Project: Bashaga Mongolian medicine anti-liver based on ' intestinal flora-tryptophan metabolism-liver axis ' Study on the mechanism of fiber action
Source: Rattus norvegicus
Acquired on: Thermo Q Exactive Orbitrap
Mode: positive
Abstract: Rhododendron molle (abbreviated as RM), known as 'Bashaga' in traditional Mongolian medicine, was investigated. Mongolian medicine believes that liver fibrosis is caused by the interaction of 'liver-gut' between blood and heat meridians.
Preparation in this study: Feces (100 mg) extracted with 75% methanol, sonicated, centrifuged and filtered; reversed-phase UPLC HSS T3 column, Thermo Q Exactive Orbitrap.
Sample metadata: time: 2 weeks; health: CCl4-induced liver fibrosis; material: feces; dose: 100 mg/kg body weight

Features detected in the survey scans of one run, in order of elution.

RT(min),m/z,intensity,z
11.99,283.2631,2.2e5,-
11.99,663.2830,1.8e5,-
11.99,520.2516,1.5e5,-
11.99,341.1701,1.5e5,-
11.99,526.5190,1.4e5,-
12.03,200.2274,2.1e6,-
12.03,483.3445,2.1e6,1
12.03,559.5167,1.3e6,1
12.03,670.4669,1.2e6,1
12.03,645.4119,1.0e6,-
12.03,130.1543,9.9e5,-
12.03,627.4596,8.5e5,-
12.03,435.3230,5.1e5,-
12.03,462.4627,5.1e5,-
12.03,457.3310,5.1e5,-
12.03,611.4637,4.8e5,1
12.03,537.5351,4.7e5,-
12.03,625.4800,4.0e5,-
12.03,587.4092,3.4e5,-
12.03,382.2046,3.4e5,-
12.03,465.1649,3.0e5,-
12.03,439.3186,2.9e5,-
12.03,243.0836,2.9e5,-
12.03,315.1779,2.7e5,-
12.03,587.3830,2.5e5,-
12.03,630.4774,2.4e5,-
12.03,210.1570,2.2e5,-
12.03,689.4942,2.2e5,-
12.03,421.1942,2.0e5,-
12.03,445.8343,1.9e5,-
12.03,462.2096,1.7e5,-
12.03,574.4146,1.7e5,-
12.03,394.3008,1.6e5,-
12.03,132.1019,1.6e5,-
12.03,499.2725,1.4e5,-
12.06,675.4222,1.6e6,-
12.06,293.2472,1.1e6,-
12.06,298.3101,1.0e6,-
12.06,455.3493,9.0e5,1
12.06,130.1548,8.0e5,-
